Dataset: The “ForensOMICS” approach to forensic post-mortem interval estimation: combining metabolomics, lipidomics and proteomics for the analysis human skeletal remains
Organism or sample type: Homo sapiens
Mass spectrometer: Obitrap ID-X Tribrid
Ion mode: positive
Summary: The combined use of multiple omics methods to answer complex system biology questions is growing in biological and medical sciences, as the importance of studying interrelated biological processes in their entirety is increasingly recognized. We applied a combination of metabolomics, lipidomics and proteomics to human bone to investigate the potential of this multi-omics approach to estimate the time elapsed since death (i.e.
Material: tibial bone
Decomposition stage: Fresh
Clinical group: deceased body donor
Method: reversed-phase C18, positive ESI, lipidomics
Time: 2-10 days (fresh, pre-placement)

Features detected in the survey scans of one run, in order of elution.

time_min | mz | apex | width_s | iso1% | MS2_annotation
2.48 | 733.5198 | 8.1e6 | 9 | - |
2.48 | 808.5712 | 2.5e6 | 6 | 45 |
2.52 | 689.4935 | 1.1e7 | 6 | 75 |
2.52 | 711.5067 | 9.0e6 | 7 | 78 |
2.52 | 734.0215 | 6.9e6 | 9 | 51 |
2.52 | 532.3165 | 4.9e6 | 5 | 33 |
2.52 | 480.3465 | 3.3e6 | 5 | 29 |
2.53 | 667.4805 | 1.0e7 | 8 | - |
2.56 | 667.9822 | 7.0e6 | 8 | 48 |
2.57 | 480.3698 | 3.7e6 | 14 | - |
2.57 | 488.2905 | 3.5e6 | 5 | 34 |
2.57 | 510.3568 | 2.6e6 | 6 | 28 |
2.59 | 645.4673 | 9.6e6 | 8 | 74 |
2.60 | 482.3621 | 7.3e6 | 6 | 23 | C24H53NO6P+
2.63 | 623.4539 | 9.2e6 | 8 | 69 |
2.64 | 601.4408 | 8.9e6 | 7 | 59 |
2.64 | 508.3774 | 6.9e6 | 6 | 32 |
2.67 | 579.4275 | 6.7e6 | 7 | 64 |
2.68 | 360.3120 | 5.1e6 | 5 | 22 |
2.72 | 557.4144 | 5.6e6 | 9 | 66 |
2.75 | 535.4015 | 4.9e6 | 8 | 61 |
2.75 | 857.6003 | 2.5e6 | 9 | - |
2.77 | 546.3544 | 4.3e6 | 6 | 28 |
2.79 | 524.3723 | 9.3e7 | 7 | 31 | LPC 18:0, C26H54NO7P [M+H]+
2.79 | 835.5876 | 4.7e6 | 8 | - |
2.79 | 513.3885 | 4.5e6 | 8 | 59 |
2.79 | 563.0699 | 3.0e6 | 7 | 86 |
2.79 | 858.1020 | 2.5e6 | 10 | 59 |
2.82 | 813.5746 | 6.2e6 | 6 | - |
2.82 | 836.0888 | 3.8e6 | 8 | 21 |
2.82 | 1008.7417 | 3.0e6 | 7 | 53 |
2.82 | 548.7292 | 2.7e6 | 8 | - |
2.83 | 964.7156 | 3.1e6 | 4 | 48 |
2.83 | 491.3758 | 2.8e6 | 7 | 59 |
2.85 | 791.5615 | 9.6e6 | 5 | 92 |
2.85 | 533.7194 | 3.2e6 | 5 | 80 |
2.85 | 548.3948 | 2.7e6 | 7 | - |
2.85 | 814.5776 | 2.7e6 | 7 | 9 |
2.86 | 769.5487 | 1.2e7 | 9 | 81 |
2.86 | 814.0762 | 6.1e6 | 6 | 18 |
2.86 | 920.6893 | 2.7e6 | 5 | 55 |
2.87 | 482.3259 | 2.5e6 | 7 | 24 |
2.93 | 747.5358 | 1.6e7 | 9 | - |
2.96 | 725.5225 | 2.6e7 | 7 | 82 |
2.96 | 748.0371 | 1.4e7 | 8 | 47 |
2.96 | 832.6370 | 3.3e6 | 7 | 43 |
2.96 | 431.3859 | 2.6e6 | 6 | 35 |
3.00 | 628.1962 | 2.9e6 | 5 | 60 |
3.01 | 681.4962 | 3.1e7 | 6 | 72 |
3.01 | 703.5094 | 2.5e7 | 7 | 78 |
3.01 | 788.6109 | 3.9e6 | 5 | 47 |
3.01 | 656.2277 | 3.2e6 | 3 | 62 |
3.05 | 659.4831 | 2.3e7 | 6 | 73 |
3.05 | 744.5849 | 2.7e6 | 4 | 39 |
3.07 | 510.3933 | 3.2e6 | 5 | 29 |
3.08 | 638.4731 | 5.2e6 | 8 | - |
3.15 | 615.4567 | 2.4e7 | 5 | 66 |
3.15 | 637.4699 | 1.7e7 | 9 | 76 |
3.16 | 1168.8521 | 5.2e6 | 2 | 65 |
3.16 | 546.4379 | 2.5e6 | 4 | 28 |
3.19 | 594.4468 | 5.3e6 | 8 | - |
3.22 | 593.4437 | 2.1e7 | 8 | 68 |
3.22 | 1124.8258 | 8.3e6 | 4 | 67 |
3.22 | 769.5488 | 8.0e6 | 4 | - |
3.22 | 452.5209 | 7.6e6 | 4 | 33 |
3.22 | 733.5202 | 5.6e6 | 4 | - |
3.22 | 813.5749 | 5.1e6 | 4 | 85 |
3.22 | 777.5461 | 3.6e6 | 4 | - |
3.22 | 544.4224 | 3.4e6 | 8 | 40 |
3.22 | 836.0894 | 3.3e6 | 4 | - |
3.22 | 857.6005 | 2.8e6 | 4 | 86 |
3.22 | 572.4543 | 2.7e6 | 8 | 49 |
3.23 | 571.4304 | 2.3e7 | 5 | 64 |
3.27 | 549.4174 | 1.2e7 | 7 | 70 |
3.32 | 527.4044 | 1.3e7 | 6 | 59 |
3.32 | 1036.7736 | 1.1e7 | 2 | 55 |
3.32 | 1080.7999 | 7.9e6 | 2 | 62 |
3.32 | 792.0637 | 5.6e6 | 2 | 17 |
3.32 | 712.0089 | 5.2e6 | 2 | 18 |
3.32 | 614.4857 | 4.1e6 | 2 | 35 |
3.32 | 835.5882 | 4.0e6 | 2 | 46 |
3.32 | 570.4593 | 3.9e6 | 2 | 28 |
3.32 | 756.0349 | 3.8e6 | 2 | 20 |
3.32 | 691.5135 | 3.7e6 | 4 | 40 | C39H72NaO8+
3.32 | 857.6008 | 3.4e6 | 2 | 92 |
3.32 | 778.0480 | 3.2e6 | 2 | 18 |
3.32 | 658.5128 | 2.9e6 | 2 | 45 |
3.32 | 690.4988 | 2.9e6 | 2 | - |
3.32 | 665.4983 | 2.9e6 | 2 | 31 |
3.32 | 799.5598 | 2.8e6 | 2 | - |
3.38 | 505.3916 | 8.1e6 | 6 | 57 |
3.38 | 992.7474 | 6.6e6 | 4 | 60 |
3.44 | 483.3781 | 4.0e6 | 7 | 17 |
3.46 | 948.7210 | 6.9e6 | 3 | 55 |
3.46 | 556.4584 | 3.2e6 | 6 | 34 |
3.46 | 686.5581 | 2.6e6 | 10 | - |
3.52 | 904.6942 | 6.4e6 | 7 | 49 |
3.60 | 860.6678 | 5.4e6 | 5 | 44 |
3.65 | 816.6424 | 9.1e6 | 2 | 47 |
3.65 | 658.5122 | 2.8e6 | 3 | 26 |
3.65 | 1036.7733 | 2.6e6 | 2 | 62 |
3.75 | 772.6155 | 8.2e6 | 2 | 44 |
3.75 | 645.4686 | 7.3e6 | 4 | 39 |
3.75 | 791.5608 | 6.7e6 | 2 | - |
3.75 | 835.5872 | 4.8e6 | 2 | 55 |
3.75 | 814.0756 | 4.0e6 | 2 | 60 |
3.75 | 799.5595 | 3.2e6 | 2 | 98 |
3.75 | 1036.7718 | 2.8e6 | 2 | 60 |
3.75 | 934.6407 | 2.8e6 | 3 | 63 |
3.75 | 858.1015 | 2.8e6 | 2 | 59 |
3.75 | 668.5470 | 2.7e6 | 3 | 41 |
3.75 | 671.4871 | 2.7e6 | 10 | 56 |
3.75 | 1124.8249 | 2.5e6 | 2 | 62 |
3.75 | 1168.8505 | 2.5e6 | 2 | 53 |
3.75 | 948.7191 | 2.5e6 | 2 | 48 |
3.75 | 977.7278 | 2.5e6 | 9 | - |
3.75 | 774.5648 | 2.5e6 | 6 | 45 |
3.84 | 728.5899 | 3.2e6 | 6 | 43 |
3.84 | 1003.7430 | 2.7e6 | 7 | - |
3.98 | 368.4268 | 2.8e6 | 6 | - |
4.21 | 755.5326 | 3.7e6 | 3 | 35 |
4.21 | 836.0891 | 3.3e6 | 2 | - |
4.21 | 658.5117 | 2.8e6 | 3 | 34 |
4.21 | 857.6001 | 2.6e6 | 3 | 44 |
4.21 | 777.5456 | 2.5e6 | 3 | 109 |
4.30 | 464.3749 | 4.3e7 | 21 | 31 |
4.30 | 419.3173 | 3.8e7 | 22 | 31 |
4.39 | 441.2991 | 2.1e7 | 23 | 27 |
4.39 | 859.6070 | 1.1e7 | 17 | 57 |
4.39 | 769.5484 | 5.4e6 | 5 | - |
4.39 | 791.5614 | 4.8e6 | 4 | - |
4.39 | 570.4587 | 3.3e6 | 5 | - |
4.39 | 755.5329 | 3.2e6 | 4 | - |
4.39 | 526.4327 | 3.2e6 | 7 | - |
4.39 | 814.0762 | 3.1e6 | 3 | 56 |
4.39 | 777.5457 | 2.7e6 | 4 | 87 |
4.39 | 658.5117 | 2.5e6 | 5 | 32 |
4.53 | 668.5476 | 2.6e6 | 9 | 47 |
4.82 | 441.2992 | 1.3e7 | 3 | 29 |
4.82 | 838.6407 | 3.4e6 | 10 | 48 |
4.82 | 859.6066 | 3.4e6 | 2 | 55 |
4.82 | 843.5943 | 3.0e6 | 4 | 54 |
4.89 | 992.7461 | 3.1e6 | 2 | 43 |
4.89 | 1080.7990 | 2.8e6 | 2 | 59 |
4.89 | 1124.8255 | 2.7e6 | 2 | 64 |
4.89 | 1036.7727 | 2.7e6 | 9 | 63 |
4.89 | 1168.8512 | 2.7e6 | 2 | 70 |
4.89 | 948.7200 | 2.5e6 | 9 | 55 |
5.10 | 992.7460 | 2.9e6 | 3 | 43 |
5.10 | 1036.7730 | 2.7e6 | 3 | 55 |
5.25 | 702.5378 | 2.6e6 | 7 | - |
5.26 | 675.5449 | 2.9e7 | 5 | 42 | C37H75N2O6P [M+H]+
5.26 | 1080.7988 | 2.6e6 | 2 | 50 |
5.39 | 654.5674 | 2.7e6 | 10 | 54 |
5.40 | 701.5605 | 1.1e7 | 5 | 46 | C39H78N2O6P+
5.58 | 431.3535 | 2.5e6 | 5 | 32 | C28H47O3+
5.61 | 652.5526 | 5.9e6 | 6 | 45 |
5.61 | 680.5837 | 3.9e6 | 9 | 47 |
5.61 | 533.7191 | 2.8e6 | 4 | - |
5.61 | 535.9032 | 2.6e6 | 4 | - |
5.67 | 531.4092 | 6.1e7 | 6 | 36 |
5.67 | 576.4669 | 4.4e7 | 5 | - | C32H66NO5S+
5.67 | 578.4715 | 3.0e6 | 5 | 21 |
5.67 | 1083.7926 | 3.0e6 | 4 | 83 |
5.68 | 553.3912 | 1.1e7 | 7 | 35 | C30H58NaO5S+
5.70 | 577.4703 | 1.5e7 | 5 | - |
5.71 | 533.4144 | 3.4e6 | 5 | - |
5.78 | 678.5680 | 5.5e6 | 7 | 43 |
5.78 | 835.5878 | 4.4e6 | 4 | 49 |
5.78 | 680.5833 | 3.1e6 | 4 | 44 |
5.78 | 712.5102 | 2.8e6 | 4 | - |
5.88 | 689.5608 | 1.1e7 | 7 | 44 |
5.88 | 652.5525 | 5.1e6 | 6 | 42 |
5.88 | 577.7453 | 2.6e6 | 18 | - |
5.88 | 668.4837 | 2.5e6 | 5 | - |
5.98 | 678.5680 | 6.2e6 | 7 | - |
5.98 | 633.5097 | 2.8e6 | 7 | 45 |
6.00 | 679.5713 | 2.9e6 | 7 | - |
6.05 | 719.5713 | 3.4e6 | 6 | 46 | C39H79N2O7P [M+H]+
6.25 | 835.5873 | 5.3e6 | 5 | - |
6.25 | 824.6615 | 4.8e6 | 6 | 55 |
6.25 | 1036.7729 | 4.0e6 | 4 | - |
6.25 | 857.6004 | 3.9e6 | 5 | 83 |
6.25 | 1080.7992 | 3.7e6 | 4 | 62 |
6.25 | 1124.8256 | 3.5e6 | 4 | 66 |
6.25 | 992.7466 | 3.3e6 | 5 | - |
6.25 | 850.6769 | 3.2e6 | 5 | 43 |
6.25 | 822.6460 | 2.9e6 | 8 | 65 |
6.25 | 821.5717 | 2.6e6 | 3 | - |
6.27 | 656.5825 | 2.7e6 | 8 | 52 |
6.33 | 1124.8249 | 3.9e6 | 6 | 53 |
6.33 | 658.5116 | 3.5e6 | 32 | - |
6.33 | 948.7202 | 3.5e6 | 11 | - |
6.33 | 904.6939 | 3.4e6 | 11 | - |
6.33 | 1168.8511 | 3.4e6 | 6 | - |
6.33 | 860.6672 | 3.3e6 | 9 | 45 |
6.33 | 816.6422 | 2.5e6 | 7 | - |
6.35 | 654.5680 | 8.7e6 | 7 | 49 |
6.35 | 682.5988 | 5.2e6 | 4 | 38 |
6.36 | 706.5394 | 5.7e6 | 6 | 47 | C38H76NO8P [M+H]+
